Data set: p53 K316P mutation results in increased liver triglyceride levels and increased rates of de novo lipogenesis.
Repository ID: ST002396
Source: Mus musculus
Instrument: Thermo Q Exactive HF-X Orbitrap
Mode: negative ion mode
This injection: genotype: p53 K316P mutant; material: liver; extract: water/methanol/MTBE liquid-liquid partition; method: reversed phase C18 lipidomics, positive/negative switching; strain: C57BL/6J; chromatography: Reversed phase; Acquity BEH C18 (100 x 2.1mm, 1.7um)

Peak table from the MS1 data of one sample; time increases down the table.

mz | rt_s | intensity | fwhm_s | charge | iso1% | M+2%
805.5805 | 934 | 1.4e5 | 32 | - | - | -
216.9891 | 934 | 1.4e5 | 30 | - | - | -
746.7856 | 934 | 1.3e5 | 27 | - | - | -
279.1638 | 934 | 1.1e5 | 24 | - | - | -
851.5650 | 934 | 1.1e5 | 22 | - | - | -
483.0076 | 934 | 1.0e5 | 26 | - | - | -
326.9879 | 934 | 9.0e4 | 22 | - | - | -
400.9855 | 934 | 7.8e4 | 24 | - | - | -
767.5444 | 935 | 3.9e5 | 46 | 1 | 33 | -
763.5126 | 935 | 1.5e5 | 23 | - | - | -
791.5442 | 935 | 1.5e5 | 14 | - | - | -
535.0013 | 935 | 1.1e5 | 12 | - | - | -
427.0004 | 935 | 1.1e5 | 23 | - | - | -
889.1004 | 937 | 7.2e5 | 121 | - | - | -
810.5309 | 937 | 3.9e5 | 135 | - | - | -
420.9917 | 937 | 1.3e5 | 18 | - | - | -
314.9876 | 937 | 1.1e5 | 18 | - | - | -
324.9905 | 937 | 8.9e4 | 10 | - | - | -
410.9877 | 937 | 8.5e4 | 14 | - | - | -
387.0066 | 937 | 7.6e4 | 16 | - | - | -
1426.9826 | 938 | 1.6e5 | 23 | - | - | -
264.9907 | 938 | 1.3e5 | 50 | - | - | -
783.5008 | 938 | 9.9e4 | 15 | - | - | -
491.0142 | 938 | 9.2e4 | 8 | - | - | -
213.0143 | 938 | 7.7e4 | 13 | - | - | -
354.2040 | 940 | 1.6e5 | 28 | - | - | -
673.4824 | 940 | 1.2e5 | 43 | - | - | -
498.0993 | 940 | 9.1e4 | 15 | - | - | -
509.0039 | 940 | 8.0e4 | 10 | - | - | -
676.7064 | 941 | 1.8e5 | 30 | - | - | -
774.8155 | 941 | 1.4e5 | 14 | - | - | -
276.9913 | 941 | 8.6e4 | 19 | - | - | -
703.7346 | 942 | 3.1e5 | 55 | - | - | -
834.5300 | 942 | 2.7e5 | 162 | - | - | -
855.5976 | 942 | 1.2e5 | 29 | - | - | -
257.0041 | 942 | 1.0e5 | 15 | - | - | -
240.9896 | 942 | 9.4e4 | 11 | - | - | -
495.0081 | 942 | 9.1e4 | 7 | - | - | -
454.9955 | 942 | 8.0e4 | 8 | - | - | -
670.4625 | 942 | 7.1e4 | 14 | - | - | -
888.5985 | 944 | 6.3e5 | 80 | - | - | -
381.2321 | 944 | 2.7e5 | 21 | - | - | -
1780.2072 | 944 | 2.2e5 | 44 | - | - | -
1430.0116 | 944 | 1.5e5 | 11 | - | - | -
418.9950 | 944 | 1.2e5 | 29 | - | - | -
569.0241 | 944 | 1.2e5 | 18 | - | - | -
437.0231 | 944 | 1.2e5 | 18 | - | - | -
467.0135 | 944 | 1.2e5 | 34 | - | - | -
1421.9483 | 944 | 1.1e5 | 11 | - | - | -
487.0008 | 944 | 1.1e5 | 22 | - | - | -
378.1574 | 944 | 1.0e5 | 15 | - | - | -
320.9973 | 944 | 1.0e5 | 10 | - | - | -
1476.9997 | 944 | 9.3e4 | 11 | - | - | -
452.9980 | 944 | 9.2e4 | 16 | - | - | -
911.6184 | 944 | 9.1e4 | 8 | - | - | -
532.2143 | 945 | 2.3e5 | 80 | - | - | -
1523.2689 | 945 | 2.3e5 | 8 | 1 | 129 | -
647.4663 | 945 | 1.5e5 | 15 | - | - | -
1198.8195 | 945 | 1.5e5 | 72 | - | - | -
1217.8333 | 945 | 1.3e5 | 25 | - | - | -
465.0174 | 945 | 1.2e5 | 11 | - | - | -
1769.1862 | 945 | 1.1e5 | 12 | - | - | -
355.0000 | 945 | 1.0e5 | 8 | - | - | -
469.2851 | 945 | 1.0e5 | 11 | - | - | -
449.0229 | 945 | 9.9e4 | 23 | - | - | -
386.9884 | 945 | 8.6e4 | 12 | - | - | -
1185.8341 | 945 | 8.6e4 | 8 | - | - | -
826.5617 | 946 | 2.5e5 | 60 | - | - | -
843.8931 | 946 | 1.3e5 | 26 | - | - | -
862.5398 | 946 | 1.1e5 | 11 | - | - | -
475.0006 | 946 | 1.0e5 | 9 | - | - | -
236.9957 | 946 | 1.0e5 | 25 | - | - | -
401.0038 | 946 | 8.7e4 | 23 | - | - | -
331.0003 | 948 | 1.5e5 | 41 | - | - | -
437.0037 | 948 | 1.0e5 | 14 | - | - | -
428.9967 | 948 | 1.0e5 | 11 | - | - | -
690.7226 | 949 | 1.8e5 | 44 | - | - | -
1819.1969 | 949 | 1.8e5 | 30 | - | - | -
430.9947 | 949 | 1.3e5 | 134 | - | - | -
417.0170 | 949 | 1.2e5 | 11 | - | - | -
609.5587 | 949 | 1.2e5 | 48 | - | - | -
463.0011 | 949 | 1.1e5 | 14 | - | - | -
379.0005 | 949 | 1.1e5 | 23 | - | - | -
523.0009 | 949 | 1.0e5 | 11 | - | - | -
421.2266 | 949 | 8.9e4 | 11 | - | - | -
512.9974 | 949 | 8.3e4 | 16 | - | - | -
485.0237 | 949 | 8.0e4 | 18 | - | - | -
340.2035 | 950 | 2.1e5 | 121 | - | - | -
306.9998 | 950 | 1.3e5 | 41 | - | - | -
298.0722 | 950 | 1.0e5 | 29 | - | - | -
329.0033 | 950 | 9.2e4 | 18 | - | - | -
387.0261 | 950 | 8.1e4 | 11 | - | - | -
398.9881 | 950 | 8.0e4 | 30 | - | - | -
256.9850 | 950 | 7.3e4 | 19 | - | - | -
1622.2887 | 952 | 4.0e5 | 8 | 1 | 137 | 79
863.5270 | 952 | 3.9e5 | 11 | - | - | -
302.2195 | 952 | 2.2e5 | 39 | - | - | -
399.0065 | 952 | 1.5e5 | 11 | - | - | -
259.0174 | 952 | 1.4e5 | 12 | - | - | -
395.0123 | 952 | 8.7e4 | 19 | - | - | -
302.2042 | 953 | 1.3e5 | 6 | - | - | -
519.0263 | 953 | 1.2e5 | 20 | - | - | -
355.0199 | 953 | 1.0e5 | 8 | - | - | -
339.2002 | 955 | 9.4e5 | 172 | - | - | -
278.9869 | 955 | 1.4e5 | 30 | - | - | -
449.0040 | 955 | 1.3e5 | 11 | - | - | -
899.1093 | 955 | 1.2e5 | 15 | - | - | -
342.9995 | 955 | 1.1e5 | 30 | - | - | -
770.5714 | 955 | 1.1e5 | 5 | - | - | -
325.0091 | 955 | 1.1e5 | 16 | - | - | -
456.9918 | 955 | 1.0e5 | 14 | - | - | -
701.5123 | 956 | 1.6e5 | 44 | - | - | -
337.2058 | 957 | 3.5e5 | 169 | - | - | -
333.1357 | 957 | 1.5e5 | 22 | - | - | -
1202.8394 | 957 | 1.5e5 | 13 | - | - | -
774.8161 | 957 | 1.3e5 | 18 | - | - | -
886.5550 | 957 | 1.2e5 | 29 | - | - | -
485.0046 | 957 | 1.2e5 | 42 | - | - | -
419.0124 | 957 | 1.1e5 | 10 | - | - | -
308.9976 | 957 | 1.0e5 | 20 | - | - | -
320.9971 | 957 | 9.1e4 | 7 | - | - | -
1190.0644 | 958 | 3.2e5 | 5 | 1 | 83 | -
300.9914 | 960 | 1.6e5 | 76 | - | - | -
487.0203 | 960 | 1.2e5 | 34 | - | - | -
1780.2062 | 960 | 1.2e5 | 15 | - | - | -
555.0077 | 960 | 1.2e5 | 14 | - | - | -
316.9842 | 960 | 1.1e5 | 40 | - | - | -
318.9997 | 960 | 9.7e4 | 42 | - | - | -
885.9403 | 961 | 1.7e5 | 44 | - | - | -
1824.2404 | 961 | 1.6e5 | 66 | - | - | -
282.9815 | 961 | 9.9e4 | 9 | - | - | -
351.0073 | 961 | 9.8e4 | 22 | - | - | -
309.1745 | 963 | 7.2e5 | 178 | - | - | -
302.2084 | 963 | 2.5e5 | 11 | - | - | -
902.6133 | 963 | 2.0e5 | 41 | - | - | -
743.5440 | 963 | 1.7e5 | 123 | - | - | -
400.9857 | 963 | 8.6e4 | 16 | - | - | -
398.2304 | 963 | 7.9e4 | 11 | - | - | -
511.0199 | 963 | 7.6e4 | 10 | - | - | -
928.9906 | 964 | 1.3e5 | 19 | - | - | -
843.8929 | 964 | 1.3e5 | 9 | - | - | -
204.9890 | 964 | 1.2e5 | 52 | - | - | -
380.9970 | 964 | 1.1e5 | 7 | - | - | -
336.9909 | 964 | 1.0e5 | 53 | - | - | -
717.7501 | 966 | 3.1e5 | 50 | - | - | -
1818.1931 | 966 | 1.6e5 | 19 | - | - | -
498.0422 | 966 | 1.4e5 | 6 | - | - | -
463.0011 | 966 | 1.2e5 | 25 | - | - | -
296.9967 | 966 | 1.0e5 | 17 | - | - | -
439.0013 | 966 | 9.1e4 | 12 | - | - | -
280.9848 | 966 | 8.9e4 | 19 | - | - | -
704.7381 | 967 | 1.6e5 | 56 | - | - | -
423.0074 | 967 | 1.3e5 | 22 | - | - | -
805.5799 | 967 | 1.3e5 | 9 | - | - | -
324.9907 | 967 | 1.0e5 | 11 | - | - | -
449.0041 | 967 | 7.4e4 | 6 | - | - | -
1198.8194 | 968 | 1.4e5 | 17 | 1 | 95 | -
893.0414 | 968 | 1.3e5 | 18 | - | - | -
430.9950 | 968 | 1.2e5 | 11 | - | - | -
257.0041 | 968 | 1.0e5 | 8 | - | - | -
415.0188 | 968 | 9.3e4 | 8 | - | - | -
1799.1124 | 970 | 6.2e5 | 11 | 1 | 117 | -
376.9854 | 970 | 1.4e5 | 30 | - | - | -
425.0038 | 970 | 1.4e5 | 38 | - | - | -
573.3318 | 970 | 1.0e5 | 12 | - | - | -
770.0797 | 970 | 8.8e4 | 8 | - | - | -
355.0205 | 970 | 8.3e4 | 14 | - | - | -
220.9844 | 970 | 7.2e4 | 7 | - | - | -
718.7543 | 971 | 1.6e5 | 65 | - | - | -
416.9975 | 971 | 1.4e5 | 27 | - | - | -
956.0195 | 971 | 1.1e5 | 14 | - | - | -
547.0011 | 971 | 1.1e5 | 7 | - | - | -
731.7663 | 972 | 2.7e5 | 75 | 1 | 58 | -
835.5337 | 972 | 1.9e5 | 93 | - | - | -
1825.2438 | 972 | 1.8e5 | 52 | - | - | -
286.9929 | 972 | 1.7e5 | 44 | - | - | -
392.9978 | 972 | 1.4e5 | 8 | - | - | -
490.9953 | 972 | 1.2e5 | 39 | - | - | -
537.0176 | 972 | 1.2e5 | 11 | - | - | -
240.9897 | 972 | 9.5e4 | 11 | - | - | -
340.9841 | 972 | 9.2e4 | 15 | - | - | -
863.5563 | 974 | 2.2e5 | 15 | - | - | -
850.5627 | 974 | 2.0e5 | 60 | - | - | -
913.9718 | 974 | 1.4e5 | 11 | - | - | -
326.9883 | 974 | 8.3e4 | 10 | - | - | -
455.0137 | 975 | 1.8e5 | 66 | - | - | -
914.9749 | 975 | 1.7e5 | 20 | - | - | -
545.0053 | 975 | 9.8e4 | 11 | - | - | -
763.5132 | 977 | 2.0e5 | 64 | - | - | -
845.0753 | 977 | 1.6e5 | 42 | - | - | -
216.9891 | 977 | 1.4e5 | 45 | - | - | -
669.4592 | 977 | 1.4e5 | 70 | - | - | -
347.0126 | 977 | 1.0e5 | 21 | - | - | -
445.0103 | 977 | 9.2e4 | 14 | - | - | -
413.0037 | 977 | 9.2e4 | 17 | - | - | -
387.0065 | 977 | 8.9e4 | 13 | - | - | -
291.0066 | 977 | 7.8e4 | 11 | - | - | -
811.5336 | 978 | 2.3e5 | 42 | - | - | -
496.0999 | 978 | 1.1e5 | 14 | - | - | -
857.9103 | 978 | 9.8e4 | 10 | - | - | -
770.5724 | 978 | 9.8e4 | 15 | - | - | -
297.2436 | 978 | 9.5e4 | 13 | - | - | -
311.1690 | 980 | 1.0e6 | 191 | - | - | -
963.1326 | 980 | 4.0e5 | 32 | - | - | -
903.6180 | 980 | 1.3e5 | 11 | - | - | -
218.9880 | 980 | 1.2e5 | 24 | - | - | -
509.0043 | 980 | 8.6e4 | 10 | - | - | -
759.7975 | 981 | 2.8e5 | 54 | - | - | -
671.4662 | 981 | 1.4e5 | 43 | - | - | -
1466.9677 | 981 | 1.3e5 | 17 | - | - | -
1768.1816 | 981 | 1.3e5 | 11 | - | - | -
927.9878 | 982 | 1.9e5 | 37 | - | - | -
341.0038 | 982 | 1.3e5 | 55 | - | - | -
250.9945 | 982 | 1.2e5 | 14 | - | - | -
964.6369 | 982 | 1.2e5 | 13 | - | - | -
423.0074 | 982 | 1.1e5 | 36 | - | - | -
292.9842 | 982 | 1.1e5 | 24 | - | - | -
1258.1261 | 984 | 9.5e5 | 8 | 1 | 110 | 45
1799.2304 | 984 | 1.5e5 | 15 | - | - | -
977.6501 | 985 | 1.8e5 | 24 | - | - | -
802.8483 | 985 | 1.6e5 | 69 | - | - | -
1780.2063 | 985 | 1.4e5 | 11 | - | - | -
1423.9620 | 985 | 1.3e5 | 8 | - | - | -
1185.8342 | 985 | 1.2e5 | 27 | - | - | -
370.9945 | 985 | 1.1e5 | 13 | - | - | -
248.9958 | 985 | 1.0e5 | 55 | - | - | -
1698.2289 | 987 | 1.4e5 | 14 | - | - | -
437.0228 | 987 | 1.2e5 | 25 | - | - | -
377.0864 | 987 | 1.0e5 | 13 | - | - | -
316.9839 | 987 | 1.0e5 | 13 | - | - | -
397.0098 | 987 | 8.8e4 | 14 | - | - | -
358.9947 | 988 | 1.3e5 | 51 | - | - | -
405.0167 | 988 | 1.2e5 | 28 | - | - | -
298.0723 | 988 | 1.1e5 | 34 | - | - | -
469.2843 | 988 | 1.0e5 | 44 | - | - | -
314.9873 | 988 | 7.4e4 | 13 | - | - | -
745.7816 | 989 | 3.1e5 | 45 | - | - | -
342.9999 | 989 | 1.2e5 | 21 | - | - | -
387.0257 | 989 | 1.1e5 | 17 | - | - | -
1290.1525 | 991 | 4.7e5 | 6 | - | - | -
361.0097 | 991 | 8.9e4 | 10 | - | - | -
1202.8403 | 992 | 1.4e5 | 20 | - | - | -
498.0424 | 992 | 1.3e5 | 25 | - | - | -
816.8651 | 992 | 1.3e5 | 32 | - | - | -
306.9997 | 992 | 9.3e4 | 17 | - | - | -
218.7291 | 994 | 2.7e5 | 66 | - | - | -
1091.7545 | 994 | 2.3e5 | 81 | - | - | -
1818.1923 | 994 | 1.6e5 | 17 | - | - | -
864.5187 | 994 | 1.4e5 | 10 | - | - | -
435.0067 | 994 | 1.1e5 | 15 | - | - | -
890.1027 | 995 | 1.8e5 | 30 | - | - | -
1198.8199 | 995 | 1.7e5 | 41 | - | - | -
647.4658 | 995 | 1.5e5 | 14 | - | - | -
764.5231 | 995 | 1.5e5 | 23 | - | - | -
783.4991 | 995 | 1.2e5 | 11 | - | - | -
247.0000 | 995 | 8.6e4 | 7 | - | - | -
581.5272 | 996 | 1.7e5 | 94 | - | - | -
365.0040 | 996 | 1.2e5 | 39 | - | - | -
680.6211 | 996 | 1.1e5 | 11 | - | - | -
385.0106 | 996 | 7.8e4 | 14 | - | - | -
862.6076 | 998 | 4.5e5 | 29 | - | - | -
302.2203 | 998 | 2.5e5 | 23 | - | - | -
312.9190 | 998 | 1.9e5 | 94 | - | - | -
971.0368 | 998 | 1.8e5 | 17 | - | - | -
332.9978 | 998 | 1.4e5 | 7 | - | - | -
1452.9966 | 998 | 1.3e5 | 24 | - | - | -
328.9842 | 998 | 1.2e5 | 21 | - | - | -
418.9943 | 998 | 1.2e5 | 20 | - | - | -
395.0131 | 998 | 1.1e5 | 18 | - | - | -
368.9977 | 998 | 9.4e4 | 51 | - | - | -
481.0097 | 998 | 7.2e4 | 14 | - | - | -
857.9088 | 999 | 1.5e5 | 10 | - | - | -
828.5761 | 999 | 1.2e5 | 25 | - | - | -
469.0293 | 999 | 1.1e5 | 17 | - | - | -
340.9843 | 999 | 1.0e5 | 13 | - | - | -
791.5455 | 999 | 1.0e5 | 13 | - | - | -
374.9888 | 999 | 9.6e4 | 24 | - | - | -
1799.2323 | 1001 | 1.7e5 | 53 | - | - | -
322.9931 | 1001 | 1.3e5 | 35 | - | - | -
788.8314 | 1001 | 1.2e5 | 10 | - | - | -
746.7857 | 1002 | 1.6e5 | 56 | - | - | -
487.0205 | 1002 | 1.1e5 | 14 | - | - | -
999.0686 | 1002 | 1.0e5 | 8 | - | - | -
363.0068 | 1002 | 1.0e5 | 7 | - | - | -
296.9967 | 1002 | 7.7e4 | 9 | - | - | -
675.4980 | 1003 | 2.0e5 | 158 | - | - | -
298.9935 | 1003 | 1.4e5 | 35 | - | - | -
498.0990 | 1003 | 1.1e5 | 15 | - | - | -
415.0013 | 1003 | 1.1e5 | 19 | - | - | -
787.8293 | 1005 | 2.5e5 | 82 | - | - | -
373.0103 | 1005 | 1.4e5 | 44 | - | - | -
1461.2429 | 1005 | 1.4e5 | 52 | - | - | -
473.0043 | 1005 | 1.3e5 | 86 | - | - | -
391.0012 | 1005 | 1.3e5 | 43 | - | - | -
722.6675 | 1005 | 1.1e5 | 18 | - | - | -
464.9984 | 1006 | 9.6e4 | 16 | - | - | -
863.5425 | 1008 | 4.0e5 | 10 | - | - | -
898.6068 | 1008 | 3.2e5 | 35 | - | - | -
1818.1910 | 1008 | 2.2e5 | 45 | - | - | -
218.7217 | 1008 | 1.8e5 | 27 | - | - | -
312.9193 | 1008 | 1.5e5 | 38 | - | - | -
300.9913 | 1008 | 1.1e5 | 20 | - | - | -
496.1002 | 1008 | 9.8e4 | 18 | - | - | -
515.0333 | 1009 | 2.2e5 | 116 | - | - | -
310.1779 | 1009 | 1.5e5 | 51 | - | - | -
394.9952 | 1009 | 1.1e5 | 13 | - | - | -
886.9431 | 1009 | 1.1e5 | 14 | - | - | -
396.9919 | 1009 | 1.1e5 | 14 | - | - | -
315.0072 | 1009 | 9.4e4 | 14 | - | - | -
1824.2406 | 1011 | 1.7e5 | 28 | - | - | -
760.8010 | 1011 | 1.6e5 | 41 | - | - | -
469.2846 | 1011 | 1.5e5 | 16 | - | - | -
313.0478 | 1011 | 1.3e5 | 33 | - | - | -
278.9868 | 1011 | 1.1e5 | 31 | - | - | -
386.9879 | 1011 | 9.0e4 | 13 | - | - | -
1326.1889 | 1012 | 8.0e5 | 8 | 1 | 122 | 58
353.2007 | 1012 | 6.3e5 | 163 | - | - | -
1393.1781 | 1012 | 2.4e5 | 56 | 1 | 56 | -
356.9978 | 1012 | 1.4e5 | 47 | - | - | -
1796.2134 | 1013 | 8.8e5 | 106 | - | - | -
1217.8332 | 1013 | 1.8e5 | 45 | - | - | -
316.9841 | 1013 | 1.2e5 | 21 | - | - | -
977.1458 | 1015 | 1.9e5 | 17 | - | - | -
1825.2444 | 1015 | 1.9e5 | 31 | - | - | -
970.0331 | 1015 | 1.7e5 | 35 | - | - | -
1202.8407 | 1015 | 1.1e5 | 14 | - | - | -
1795.2028 | 1015 | 1.1e5 | 8 | - | - | -
487.0202 | 1015 | 9.6e4 | 11 | - | - | -
387.1212 | 1016 | 1.7e5 | 64 | - | - | -
903.1156 | 1016 | 1.5e5 | 20 | - | - | -
774.8164 | 1016 | 1.5e5 | 56 | - | - | -
927.9879 | 1016 | 1.5e5 | 27 | - | - | -
379.0004 | 1016 | 1.3e5 | 22 | - | - | -
1392.1741 | 1018 | 2.0e5 | 52 | - | - | -
218.7232 | 1018 | 1.6e5 | 14 | - | - | -
298.9931 | 1018 | 1.3e5 | 22 | - | - | -
430.9942 | 1018 | 1.2e5 | 18 | - | - | -
863.5104 | 1019 | 3.7e5 | 28 | 1 | 36 | -
326.1880 | 1019 | 3.2e5 | 165 | - | - | -
441.2533 | 1019 | 3.0e5 | 165 | - | - | -
1819.1974 | 1019 | 1.8e5 | 59 | - | - | -
213.0142 | 1019 | 1.2e5 | 16 | - | - | -
382.9950 | 1019 | 1.1e5 | 15 | - | - | -
248.9606 | 1019 | 1.0e5 | 24 | - | - | -
1358.2150 | 1021 | 4.1e5 | 7 | 1 | 118 | 48
1075.0741 | 1021 | 1.3e5 | 18 | - | - | -
609.5594 | 1021 | 1.3e5 | 16 | - | - | -
1199.8210 | 1021 | 1.2e5 | 8 | - | - | -
743.5446 | 1021 | 1.2e5 | 7 | - | - | -
442.9941 | 1021 | 1.0e5 | 20 | - | - | -
355.0002 | 1021 | 7.9e4 | 10 | - | - | -
898.1064 | 1022 | 5.0e5 | 63 | - | - | -
1466.9715 | 1022 | 1.7e5 | 11 | - | - | -
465.3048 | 1022 | 1.5e5 | 28 | - | - | -
909.0365 | 1022 | 1.4e5 | 15 | - | - | -
1797.2162 | 1023 | 8.5e5 | 116 | - | - | -
354.2041 | 1023 | 1.5e5 | 47 | - | - | -
469.0293 | 1023 | 1.4e5 | 39 | - | - | -
942.0006 | 1023 | 1.3e5 | 6 | - | - | -
314.9873 | 1023 | 1.1e5 | 10 | - | - | -
857.9089 | 1025 | 1.8e5 | 39 | - | - | -
669.4597 | 1025 | 1.4e5 | 26 | - | - | -
871.9239 | 1025 | 1.4e5 | 17 | - | - | -
405.0167 | 1025 | 1.2e5 | 39 | - | - | -
415.0012 | 1025 | 1.1e5 | 12 | - | - | -
404.9975 | 1025 | 8.8e4 | 13 | - | - | -
815.8615 | 1026 | 2.2e5 | 70 | - | - | -
498.0420 | 1026 | 1.4e5 | 21 | - | - | -
324.9909 | 1026 | 1.2e5 | 12 | - | - | -
512.9977 | 1026 | 9.0e4 | 13 | - | - | -
372.9907 | 1026 | 8.8e4 | 21 | - | - | -
897.6042 | 1027 | 4.6e5 | 123 | - | - | -
773.8135 | 1027 | 2.7e5 | 79 | - | - | -
1778.2007 | 1027 | 1.9e5 | 40 | - | - | -
788.8323 | 1027 | 1.9e5 | 21 | - | - | -
893.0426 | 1027 | 1.5e5 | 18 | - | - | -
423.0077 | 1027 | 1.1e5 | 14 | - | - | -
459.0263 | 1027 | 1.0e5 | 20 | - | - | -
445.0110 | 1027 | 8.9e4 | 10 | - | - | -
333.1358 | 1029 | 1.7e5 | 63 | - | - | -
1460.2351 | 1029 | 1.4e5 | 13 | - | - | -
316.9841 | 1029 | 1.3e5 | 8 | - | - | -
505.0111 | 1029 | 1.3e5 | 36 | - | - | -
555.0084 | 1029 | 1.1e5 | 14 | - | - | -
377.0043 | 1029 | 9.1e4 | 15 | - | - | -
281.0023 | 1029 | 8.8e4 | 16 | - | - | -
816.8643 | 1030 | 1.6e5 | 21 | - | - | -
463.0014 | 1030 | 1.2e5 | 20 | - | - | -
829.8772 | 1032 | 1.8e5 | 84 | - | - | -
1769.1821 | 1032 | 1.4e5 | 14 | - | - | -
300.9914 | 1032 | 1.1e5 | 10 | - | - | -
439.0015 | 1032 | 1.0e5 | 15 | - | - | -
478.9950 | 1032 | 9.1e4 | 17 | - | - | -
363.0065 | 1032 | 8.3e4 | 11 | - | - | -
957.0205 | 1033 | 2.3e5 | 18 | - | - | -
581.5274 | 1033 | 1.9e5 | 31 | - | - | -
886.5544 | 1033 | 1.5e5 | 15 | - | - | -
367.2160 | 1033 | 1.2e5 | 13 | - | - | -
296.9968 | 1033 | 1.0e5 | 15 | - | - | -
481.0106 | 1033 | 9.6e4 | 15 | - | - | -
